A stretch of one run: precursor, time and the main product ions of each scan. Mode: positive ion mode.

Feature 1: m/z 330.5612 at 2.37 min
134.0600(33)
144.0443(61)
162.0554(1000)
163.0585(90)
174.0229(37)
190.0505(57)
192.0336(42)
202.0175(173)
206.0120(40)
208.0600(42)
210.0438(34)
220.0284(75)
238.0385(64)
246.0082(217)
254.0334(34)
256.0480(49)
264.0180(208)
282.0293(224)

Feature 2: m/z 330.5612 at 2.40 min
134.0604(36)
144.0443(69)
162.0552(1000)
163.0582(111)
184.0089(37)
190.0496(44)
192.0340(41)
202.0179(127)
206.0125(36)
208.0600(37)
210.0439(39)
220.0278(81)
238.0391(77)
246.0080(206)
254.0340(44)
256.0511(45)
264.0186(207)
282.0286(221)

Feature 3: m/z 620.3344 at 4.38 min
206.1185(1000)
207.1221(133)
277.1924(731)
278.1954(124)
393.9719(105)
413.9769(67)
415.9733(67)
442.2708(70)
454.2711(779)
455.2702(290)
455.9894(93)
472.2815(549)
473.2847(185)
475.9968(111)
477.9915(175)
540.0076(468)
558.0179(165)
620.3361(214)

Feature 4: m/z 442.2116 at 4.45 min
137.0604(1000)
138.0640(92)
177.0542(61)
179.0722(132)
201.0555(226)
250.1445(462)
251.1465(61)
256.0623(140)
267.1711(251)
268.1716(55)
291.0661(132)
298.1119(56)
323.0923(707)
324.0950(172)
353.2474(82)
422.1619(153)
439.1895(165)
440.1920(54)

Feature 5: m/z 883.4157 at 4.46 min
250.1452(66)
267.1718(63)
291.0667(48)
298.1101(60)
315.1353(148)
323.0929(764)
324.0960(161)
422.1626(142)
439.1876(496)
440.1922(154)
493.2007(114)
589.2565(192)
590.2588(72)
615.2350(63)
617.2510(1000)
618.2537(387)
619.2570(93)
883.4131(72)

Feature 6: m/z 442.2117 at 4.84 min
117.0338(120)
137.0600(225)
145.0292(691)
149.0606(104)
151.0765(271)
177.0552(1000)
178.0585(131)
191.1074(63)
307.0970(89)
308.0674(70)
319.0589(136)
323.0914(135)
325.1083(138)
351.0874(371)
352.0902(98)
353.2483(227)
371.2587(107)
372.2626(90)

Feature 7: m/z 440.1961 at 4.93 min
117.0348(146)
121.1014(47)
123.0442(44)
123.0803(41)
135.0820(42)
137.0599(93)
145.0290(448)
146.0326(50)
149.0602(116)
171.1152(46)
177.0553(1000)
178.0589(117)
237.1091(47)
293.0791(103)
307.0980(57)
325.1096(142)
326.1104(58)
351.0882(76)

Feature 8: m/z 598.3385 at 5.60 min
146.0607(64)
162.0553(1000)
163.0587(68)
174.0551(32)
190.0505(414)
191.0546(64)
208.0613(503)
209.0648(71)
355.2659(53)

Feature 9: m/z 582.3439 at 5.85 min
123.0410(37)
123.0810(36)
127.0860(40)
128.0500(31)
146.0604(1000)
147.0627(102)
155.0822(37)
159.1167(36)
174.0559(495)
175.0601(97)
192.0660(534)
193.0680(52)
197.0831(31)
208.0616(32)
209.0734(33)
267.1194(35)
355.2637(62)
579.3445(39)

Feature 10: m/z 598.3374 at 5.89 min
146.0598(39)
162.0554(1000)
163.0585(108)
190.0508(489)
191.0538(53)
208.0608(718)
209.0642(98)
245.1545(36)
355.2642(448)
356.2679(143)

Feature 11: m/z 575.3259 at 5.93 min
124.1126(63)
158.0981(95)
162.0558(123)
172.1154(147)
181.0857(58)
190.0516(50)
206.1002(77)
208.0618(47)
229.1547(145)
271.1806(1000)
272.1846(258)
299.1762(483)
300.1789(109)
319.1855(205)
347.1797(78)
348.1827(47)
355.2641(77)
412.2614(119)

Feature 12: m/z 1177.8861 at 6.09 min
339.2691(85)
357.2800(1000)
358.2830(360)
359.2860(44)
375.2901(253)
376.2936(65)
767.5825(39)
785.5928(194)
786.5962(104)

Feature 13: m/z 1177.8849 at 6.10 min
339.2692(66)
357.2797(1000)
358.2830(268)
359.2865(36)
375.2899(161)
376.2934(44)
785.5926(105)
786.5959(57)

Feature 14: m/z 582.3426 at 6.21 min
128.0504(31)
146.0603(1000)
147.0638(119)
174.0553(620)
175.0592(77)
192.0660(768)
193.0692(88)
245.1538(47)
355.2637(648)
356.2677(179)

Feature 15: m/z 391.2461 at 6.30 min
93.0696(61)
95.0855(59)
107.0870(62)
109.1022(51)
121.1005(74)
123.0440(43)
123.1166(79)
135.1184(76)
137.0967(54)
149.1311(63)
159.1167(63)
163.1125(45)
167.0738(55)
168.0729(44)
205.1177(47)
333.1690(67)
389.2402(58)
391.2452(1000)

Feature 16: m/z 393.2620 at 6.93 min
97.0634(59)
109.0989(114)
111.0825(69)
119.0860(73)
123.0402(53)
123.0801(140)
131.0861(54)
137.0600(77)
159.1165(69)
161.1324(164)
163.0809(60)
193.0863(54)
249.1449(53)
307.1449(63)
335.1838(64)
391.2094(74)
391.2435(95)
393.2605(1000)

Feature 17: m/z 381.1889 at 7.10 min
97.0657(35)
111.0448(48)
123.0440(1000)
123.0800(54)
124.0482(106)
137.0583(62)
149.0593(36)
163.0745(75)
209.0789(37)
333.2810(51)
361.2725(118)
362.2798(56)

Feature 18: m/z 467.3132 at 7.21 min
113.0606(31)
123.0424(95)
123.0803(49)
123.1158(51)
149.0962(56)
163.0724(31)
181.0820(38)
193.0835(39)
197.0775(29)
209.0777(50)
221.1140(41)
237.1096(55)
309.1300(30)
317.2439(180)
318.2523(30)
413.3486(30)
465.2551(41)
467.3107(1000)

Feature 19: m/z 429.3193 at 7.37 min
85.0288(63)
109.1007(34)
137.0960(57)
163.0740(37)
165.0912(1000)
166.0938(90)
183.0636(34)
205.1225(45)
311.2917(72)
429.3173(564)

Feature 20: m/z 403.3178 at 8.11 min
97.0655(94)
99.0442(62)
109.0664(40)
121.0606(40)
123.0416(177)
123.0794(89)
125.0966(39)
137.0567(121)
137.1348(45)
183.0615(92)
193.0848(56)
197.0787(104)
203.0700(57)
255.1202(100)
269.1361(46)
329.1573(79)
401.1902(61)
403.3167(1000)

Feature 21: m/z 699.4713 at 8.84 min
117.0898(43)
123.0411(52)
137.0553(38)
175.1312(32)
181.0829(30)
193.0793(22)
197.0785(44)
209.0766(33)
211.0915(25)
233.1734(29)
313.1956(22)
341.1579(29)
369.1823(24)
381.1837(28)
389.2469(44)
447.2882(42)
505.3271(36)
699.4691(1000)

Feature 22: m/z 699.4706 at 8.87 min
99.0801(45)
117.0902(79)
123.0405(138)
137.0552(70)
175.1314(55)
181.0834(57)
197.0781(64)
209.0776(52)
211.0924(47)
253.1041(57)
255.1203(58)
295.1487(44)
323.1364(46)
329.1536(59)
341.1560(47)
385.1774(43)
447.2880(47)
699.4709(1000)

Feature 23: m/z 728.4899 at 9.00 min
99.0797(23)
115.0739(19)
117.0901(26)
123.0405(43)
137.0565(20)
175.1310(25)
181.0832(22)
195.0977(21)
197.0750(18)
251.1220(21)
329.1560(24)
341.1544(19)
389.2488(19)
447.2876(34)
505.3307(25)
563.3698(32)
679.4543(19)
728.4894(1000)

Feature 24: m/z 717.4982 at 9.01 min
99.0794(408)
115.0739(516)
117.0904(1000)
123.0399(512)
157.1207(555)
175.1317(809)
197.0756(507)
233.1733(558)
255.1202(385)
313.1955(317)
331.2057(424)
389.2465(604)
447.2865(777)
505.3357(702)
563.3726(361)
621.4084(482)
679.4542(482)
715.5343(282)

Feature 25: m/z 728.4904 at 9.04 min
117.0902(50)
123.0407(71)
133.0850(30)
137.0575(33)
175.1306(41)
177.1090(32)
181.0827(48)
197.0776(39)
209.0767(50)
221.1130(30)
237.1091(42)
255.1187(40)
267.1194(33)
295.1504(30)
329.1549(39)
447.2913(42)
726.7755(35)
728.4866(1000)

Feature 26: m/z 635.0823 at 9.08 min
117.0898(51)
123.0418(87)
137.0564(59)
181.0827(42)
195.0967(49)
197.0784(79)
209.0780(54)
223.0922(53)
255.1197(55)
329.1519(122)
447.2887(73)
505.3265(64)
621.4097(53)
632.1539(50)
632.4010(91)
633.3417(51)
633.4376(48)
635.0795(1000)

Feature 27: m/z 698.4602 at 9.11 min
99.0791(36)
115.0728(35)
117.0905(58)
123.0410(61)
133.0850(46)
137.0550(34)
175.1326(43)
177.1097(56)
181.0843(31)
193.0813(36)
195.0981(40)
197.0770(45)
209.0773(40)
211.0939(32)
237.1074(45)
255.1209(41)
313.1583(35)
698.4514(1000)

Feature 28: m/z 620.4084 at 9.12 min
123.0413(55)
289.9412(60)
290.9253(49)
291.9361(51)
329.9574(48)
331.9523(111)
351.9589(74)
393.9688(186)
413.9734(142)
415.9689(127)
455.9829(189)
457.9814(59)
475.9880(182)
477.9852(352)
540.0005(1000)
541.0028(106)
558.0103(311)
620.4028(363)

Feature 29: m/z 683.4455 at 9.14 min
87.0441(45)
89.0583(49)
99.0802(65)
117.0894(88)
123.0415(107)
133.0856(45)
137.0556(95)
157.1214(42)
175.1287(98)
181.0813(69)
193.0818(51)
195.0990(43)
197.0754(101)
209.0763(43)
237.1082(56)
255.1181(68)
681.3331(50)
683.4398(1000)

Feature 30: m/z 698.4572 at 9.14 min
99.0800(41)
115.0765(56)
117.0899(104)
123.0407(89)
133.0846(42)
137.0558(48)
157.1207(38)
175.1319(63)
193.0810(39)
195.0966(39)
197.0768(50)
209.0762(43)
223.0897(54)
255.1208(40)
311.1430(37)
329.1556(44)
695.4454(39)
698.4495(1000)

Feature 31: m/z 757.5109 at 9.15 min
99.0797(25)
115.0745(26)
117.0896(57)
123.0407(29)
133.0842(16)
157.1199(22)
175.1318(35)
181.0811(20)
186.1235(25)
197.0762(20)
233.1717(28)
389.2491(30)
447.2875(38)
505.3324(29)
563.3741(21)
621.4069(23)
679.4581(29)
757.5082(1000)

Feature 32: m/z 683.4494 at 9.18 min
99.0799(51)
115.0743(63)
117.0902(135)
123.0413(79)
133.0856(61)
137.0556(48)
157.1199(68)
175.1318(90)
177.1116(63)
181.0828(79)
193.0801(59)
233.1716(56)
237.1090(45)
255.1208(46)
329.1512(77)
381.1819(48)
447.2857(47)
683.4409(1000)

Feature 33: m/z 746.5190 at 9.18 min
99.0796(245)
117.0898(1000)
123.0410(293)
133.0857(251)
137.0555(461)
157.1012(282)
175.1309(830)
181.0818(270)
197.0758(328)
209.0770(297)
233.1729(392)
389.2478(678)
447.2877(817)
505.3315(704)
563.3716(520)
621.4109(633)
679.4554(470)
737.4899(375)

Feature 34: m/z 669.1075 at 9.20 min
87.0430(46)
117.0910(88)
123.0400(94)
133.0863(43)
137.0560(49)
175.1337(57)
181.0831(46)
183.0598(45)
197.0764(48)
209.0789(81)
233.1709(41)
255.1209(54)
295.1510(47)
329.1552(52)
505.3275(47)
666.4527(48)
667.3995(44)
669.1022(1000)

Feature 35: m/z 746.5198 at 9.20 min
87.0435(366)
99.0807(540)
115.0752(485)
117.0900(1000)
123.0403(583)
137.0558(418)
157.1209(334)
175.1319(804)
233.1741(543)
255.1209(419)
331.2046(381)
389.2487(624)
447.2892(833)
505.3313(799)
563.3712(495)
621.4177(493)
679.4533(429)
737.4961(516)

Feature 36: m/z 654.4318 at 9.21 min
115.0740(51)
117.0904(104)
123.0409(121)
133.0848(52)
137.0565(62)
175.1317(61)
181.0825(74)
195.0986(69)
197.0760(51)
209.0760(64)
221.1141(52)
237.1073(68)
255.1188(57)
295.1478(58)
329.1535(87)
447.2833(53)
652.1724(56)
654.4264(1000)

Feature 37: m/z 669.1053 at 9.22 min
95.0854(42)
117.0908(93)
123.0410(98)
137.0569(59)
157.1209(41)
181.0821(51)
195.1003(43)
209.0753(44)
223.0927(58)
237.1077(61)
255.1207(49)
329.1541(47)
447.2846(56)
505.3289(65)
666.4478(45)
666.6929(52)
666.9412(55)
669.1000(1000)

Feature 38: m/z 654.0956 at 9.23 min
89.0595(50)
117.0899(93)
123.0406(77)
123.0798(40)
137.0556(66)
157.1190(40)
175.1323(50)
177.1109(40)
181.0809(57)
193.0824(45)
197.0748(63)
209.0780(53)
237.1066(62)
255.1165(41)
329.1523(49)
389.2412(58)
447.2868(47)
654.0889(1000)

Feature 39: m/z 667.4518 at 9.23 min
99.0797(482)
109.1001(327)
115.0757(359)
117.0906(729)
123.0405(469)
137.0552(526)
175.1299(386)
181.0812(338)
193.0820(328)
195.0999(348)
329.1545(375)
389.2508(427)
447.2914(585)
505.3311(391)
621.4196(366)
663.7577(497)
664.0949(1000)
664.4236(732)

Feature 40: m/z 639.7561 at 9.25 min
117.0896(95)
123.0412(84)
137.0559(72)
157.1215(50)
175.1315(53)
195.0972(43)
197.0782(68)
209.0769(63)
237.1089(62)
251.1227(38)
253.1049(54)
267.1170(43)
295.1497(57)
323.1425(41)
329.1562(49)
389.2506(42)
447.2866(56)
639.7494(1000)

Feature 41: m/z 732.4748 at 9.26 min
99.0799(30)
115.0749(24)
117.0890(46)
123.0406(48)
133.0851(36)
175.1314(36)
177.1097(23)
181.0832(40)
183.0608(22)
193.0811(26)
197.0768(34)
211.0915(23)
251.1234(25)
255.1178(35)
295.1487(25)
369.1823(29)
729.4655(26)
732.4730(1000)

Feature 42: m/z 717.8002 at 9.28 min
99.0791(30)
115.0744(30)
117.0900(40)
123.0408(58)
123.0792(30)
133.0846(56)
137.0573(37)
175.1310(48)
181.0812(44)
195.0973(31)
197.0766(40)
233.1731(26)
237.1080(44)
255.1165(30)
329.1534(49)
715.5333(29)
715.9525(27)
717.7968(1000)

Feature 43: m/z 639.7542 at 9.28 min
117.0895(70)
123.0402(64)
137.0555(61)
175.1302(67)
181.0824(60)
193.0815(43)
195.0965(45)
197.0755(36)
209.0746(36)
237.1103(40)
295.1101(34)
323.1411(34)
329.1521(46)
447.2859(34)
570.3610(35)
621.4089(41)
637.3049(37)
639.7484(1000)

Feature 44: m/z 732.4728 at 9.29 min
87.0442(33)
99.0797(37)
117.0903(48)
123.0404(89)
123.0792(40)
133.0848(39)
137.0565(47)
157.1219(50)
175.1300(33)
197.0759(50)
209.0764(46)
237.1086(33)
255.1193(52)
267.1161(32)
271.1116(32)
329.1521(39)
389.2451(33)
732.4714(1000)

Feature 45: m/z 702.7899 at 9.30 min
87.0437(37)
115.0739(45)
117.0903(70)
123.0401(76)
137.0556(54)
144.0751(48)
175.1316(56)
197.0763(59)
209.0750(40)
211.0926(36)
233.1721(40)
251.1221(43)
699.4561(80)
699.7083(198)
699.9609(133)
700.2074(59)
700.4601(46)
702.7853(1000)

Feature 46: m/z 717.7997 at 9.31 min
99.0802(34)
108.0855(27)
115.0745(36)
117.0901(84)
123.0400(65)
133.0844(28)
144.0752(29)
175.1309(57)
181.0840(47)
193.0859(31)
197.0765(35)
209.0755(43)
255.1156(40)
329.1523(38)
389.2435(29)
403.1854(38)
715.5317(37)
717.7952(1000)

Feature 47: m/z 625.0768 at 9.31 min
477.9833(41)
539.9995(108)
558.0102(38)
622.0204(1000)
623.0244(185)
625.0727(53)

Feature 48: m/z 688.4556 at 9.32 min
99.0792(431)
115.0733(652)
117.0896(890)
123.0404(1000)
133.0849(464)
137.0566(548)
157.1209(567)
175.1320(681)
181.0825(477)
183.0603(431)
197.0766(781)
209.0740(522)
255.1164(538)
329.1534(763)
369.1817(421)
385.1771(435)
447.2871(615)
685.4250(599)

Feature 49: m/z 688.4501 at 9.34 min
99.0798(44)
115.0739(43)
117.0897(95)
123.0402(72)
133.0841(37)
137.0547(55)
157.1208(67)
175.1317(80)
177.1118(42)
193.0830(37)
195.1000(45)
233.1701(38)
237.1086(38)
255.1166(51)
329.1548(75)
447.2839(39)
686.4315(36)
688.4445(1000)

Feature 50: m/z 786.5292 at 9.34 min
115.0739(22)
117.0900(47)
123.0405(19)
157.1207(21)
175.1320(28)
233.1725(20)
389.2453(34)
447.2845(42)
505.3279(33)
563.3692(26)
621.4072(24)
679.4531(23)
783.5241(129)
783.8593(164)
784.1964(115)
784.5275(57)
784.8647(22)
786.5272(1000)

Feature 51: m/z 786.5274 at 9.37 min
99.0786(19)
117.0894(42)
157.1192(21)
175.1310(40)
233.1720(21)
389.2449(36)
447.2849(30)
505.3266(28)
563.3701(32)
621.4072(29)
679.4515(23)
737.4916(19)
783.5248(161)
783.8594(180)
784.1926(141)
784.5273(82)
784.8633(27)
786.5258(1000)

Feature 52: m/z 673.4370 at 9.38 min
87.0441(41)
115.0734(40)
117.0889(87)
123.0406(71)
133.0839(43)
137.0550(49)
175.1295(48)
181.0806(45)
197.0732(36)
237.1053(43)
255.1163(39)
329.1519(53)
389.2419(43)
447.2853(31)
505.3195(41)
671.5061(42)
671.9184(70)
673.4321(1000)

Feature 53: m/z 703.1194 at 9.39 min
117.0889(100)
123.0393(114)
175.1301(69)
197.0758(74)
211.0890(70)
223.0608(81)
299.0546(73)
329.1509(86)
355.0659(196)
356.0640(72)
371.0929(73)
447.2821(70)
699.4528(69)
699.7056(144)
699.9558(188)
700.2061(106)
701.5504(67)
703.1161(1000)

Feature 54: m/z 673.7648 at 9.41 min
99.0796(44)
115.0728(40)
117.0881(107)
123.0395(65)
175.1291(66)
181.0796(38)
197.0753(43)
237.1033(39)
255.1147(57)
329.1496(52)
389.2420(51)
447.2831(40)
505.3169(63)
563.3568(59)
621.4019(47)
671.9167(40)
672.1644(49)
673.7630(1000)

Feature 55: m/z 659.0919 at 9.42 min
87.0431(29)
115.0735(50)
117.0887(64)
123.0389(41)
157.1181(27)
175.1284(58)
181.0799(42)
195.0956(32)
197.0741(45)
209.0727(36)
255.1130(33)
329.1491(46)
389.2418(41)
447.2813(28)
563.3593(38)
621.4053(29)
657.4911(45)
659.0875(1000)

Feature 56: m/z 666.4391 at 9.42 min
99.0786(312)
115.0728(481)
117.0883(701)
123.0389(634)
133.0826(503)
137.0540(375)
175.1291(436)
181.0801(486)
197.0720(369)
209.0736(361)
237.1055(482)
329.1502(372)
359.0208(390)
389.2411(722)
447.2756(677)
505.3162(361)
663.4136(422)
666.4341(1000)

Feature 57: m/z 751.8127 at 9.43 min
89.0582(24)
99.0788(32)
115.0727(21)
117.0876(43)
123.0386(34)
133.0818(32)
157.1185(21)
175.1301(33)
177.1077(19)
181.0811(18)
197.0734(23)
209.0738(18)
233.1708(20)
251.1180(18)
255.1165(22)
329.1503(21)
447.2665(18)
751.8092(1000)

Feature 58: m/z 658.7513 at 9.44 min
99.0774(46)
115.0717(44)
117.0874(84)
123.0376(73)
137.0537(53)
157.1183(45)
175.1266(36)
181.0792(42)
195.0944(48)
197.0732(45)
237.1046(34)
329.1460(54)
389.2358(39)
447.2798(58)
505.3241(43)
563.3608(42)
621.3994(37)
658.7481(1000)

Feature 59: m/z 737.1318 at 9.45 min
89.0574(21)
99.0778(15)
115.0717(25)
117.0878(46)
123.0381(37)
133.0817(26)
137.0525(18)
157.1176(16)
175.1284(28)
177.1077(20)
181.0781(19)
195.0954(19)
197.0726(27)
233.1668(22)
251.1186(15)
447.2757(21)
463.2740(17)
737.1287(1000)

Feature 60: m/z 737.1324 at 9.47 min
87.0415(18)
97.0629(18)
99.0782(19)
115.0712(24)
117.0882(52)
123.0384(33)
133.0832(31)
137.0537(18)
157.1173(22)
175.1267(49)
193.0789(18)
197.0722(28)
211.0865(23)
233.1709(18)
389.2369(21)
679.4365(21)
735.4608(20)
737.1302(1000)

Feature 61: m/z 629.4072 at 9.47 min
115.0726(41)
117.0885(82)
123.0377(104)
133.0827(42)
137.0539(57)
175.1292(61)
181.0780(60)
195.0932(63)
197.0737(46)
209.0727(55)
255.1141(51)
329.1476(76)
341.1465(45)
389.2377(44)
435.2450(42)
447.2794(45)
627.8839(198)
629.3990(1000)

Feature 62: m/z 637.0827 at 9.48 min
99.0780(502)
117.0876(1000)
123.0384(866)
133.0826(520)
137.0531(573)
157.0971(562)
157.1170(488)
175.1278(587)
181.0791(461)
197.0735(899)
209.0719(490)
313.1907(479)
329.1482(753)
377.2047(511)
389.2384(497)
447.2799(753)
563.3569(557)
621.3937(468)

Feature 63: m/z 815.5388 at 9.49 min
99.0783(15)
115.0727(17)
117.0881(47)
123.0379(10)
157.1185(21)
175.1290(36)
186.1199(19)
233.1696(19)
389.2426(26)
447.2826(30)
505.3217(25)
563.3649(22)
564.3691(11)
621.4031(26)
679.4410(20)
737.4854(19)
795.5259(17)
815.5375(1000)

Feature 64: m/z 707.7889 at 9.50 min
89.0595(20)
97.0622(19)
99.0782(26)
115.0725(27)
117.0883(50)
123.0393(44)
133.0837(45)
137.0544(24)
175.1297(57)
197.0741(26)
209.0760(19)
211.0912(18)
233.1678(18)
237.1050(19)
329.1502(28)
403.1831(21)
705.3665(19)
707.7850(1000)

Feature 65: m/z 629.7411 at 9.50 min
99.0773(34)
117.0885(44)
123.0391(77)
137.0536(41)
181.0796(46)
193.0796(43)
195.0959(56)
197.0758(34)
255.1167(61)
329.1512(60)
389.2423(47)
447.2834(55)
505.3227(55)
563.3575(33)
627.4807(39)
627.8897(76)
628.1394(110)
629.7379(1000)

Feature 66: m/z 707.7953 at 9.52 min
115.0734(34)
117.0890(49)
123.0409(31)
133.0827(26)
137.0563(18)
157.1198(22)
175.1307(55)
181.0813(25)
209.0769(19)
233.1731(21)
255.1169(19)
329.1542(22)
389.2447(21)
393.2028(23)
403.1907(19)
447.2863(25)
505.3238(23)
707.7913(1000)

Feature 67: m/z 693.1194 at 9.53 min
99.0796(26)
115.0741(28)
117.0898(54)
123.0419(37)
133.0847(23)
157.1199(22)
175.1305(52)
177.1095(22)
181.0812(22)
233.1692(24)
329.1530(43)
389.2444(23)
419.2542(24)
447.2868(29)
505.3264(30)
563.3635(26)
691.5038(22)
693.1169(1000)

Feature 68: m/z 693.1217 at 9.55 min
99.0798(26)
115.0753(21)
117.0902(45)
123.0404(36)
133.0837(26)
157.1204(26)
175.1307(41)
177.1125(23)
197.0758(26)
329.1544(26)
349.1768(20)
389.2462(20)
447.2827(37)
505.3245(29)
563.3644(32)
621.4059(20)
679.4480(20)
693.1185(1000)

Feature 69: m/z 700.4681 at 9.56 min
117.0894(1000)
123.0406(682)
137.0559(316)
175.1320(479)
181.0809(405)
195.0984(330)
197.0762(343)
255.1186(375)
329.1534(303)
389.2483(484)
393.2038(455)
447.2874(644)
498.3090(302)
505.3282(479)
563.3657(320)
679.4578(336)
697.1068(307)
697.4420(579)

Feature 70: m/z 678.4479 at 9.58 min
87.0446(26)
99.0800(26)
115.0747(35)
117.0902(50)
123.0400(35)
133.0846(26)
157.1219(26)
175.1302(43)
329.1564(32)
389.2482(36)
447.2870(33)
563.3710(26)
675.4256(69)
675.6758(81)
675.9302(60)
676.1785(46)
676.4357(22)
678.4437(1000)

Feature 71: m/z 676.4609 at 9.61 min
99.0799(252)
115.0751(305)
117.0900(526)
123.0415(453)
137.0564(225)
175.1315(436)
233.1709(243)
329.1556(345)
389.2469(366)
447.2876(467)
505.3290(332)
563.3726(272)
621.4091(270)
672.7651(345)
673.1012(1000)
673.4357(788)
673.5305(257)
673.7672(356)

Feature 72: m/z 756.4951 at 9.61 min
99.0791(22)
115.0745(24)
117.0908(28)
123.0405(28)
133.0848(22)
175.1317(27)
177.1122(17)
181.0827(14)
193.0828(13)
197.0772(26)
209.0766(19)
211.0911(17)
237.1066(20)
255.1186(15)
329.1552(17)
483.2995(14)
565.3549(13)
756.4929(1000)

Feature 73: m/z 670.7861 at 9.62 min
117.0908(886)
123.0409(1000)
137.0560(512)
175.1317(830)
181.0830(753)
195.0981(531)
197.0774(459)
233.1716(519)
237.1070(402)
255.1196(497)
329.1544(444)
389.2463(703)
447.2893(473)
505.3290(448)
563.3678(507)
621.4140(500)
667.1942(564)
667.4396(443)

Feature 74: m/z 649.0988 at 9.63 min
87.0442(34)
99.0809(27)
108.0864(28)
115.0752(37)
117.0903(53)
123.0412(58)
137.0562(30)
157.1211(30)
175.1321(51)
197.0769(35)
209.0785(27)
233.1729(37)
329.1549(45)
389.2466(38)
435.2559(28)
447.2887(51)
505.3327(41)
649.0938(1000)

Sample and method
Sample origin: Mus musculus
Mass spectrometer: maXis
Preparation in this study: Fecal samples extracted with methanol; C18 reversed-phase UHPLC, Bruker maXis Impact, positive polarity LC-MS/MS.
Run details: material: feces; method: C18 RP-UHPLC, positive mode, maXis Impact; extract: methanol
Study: SEED Mouse Fecal
Tags: mouse, fecal, SEED
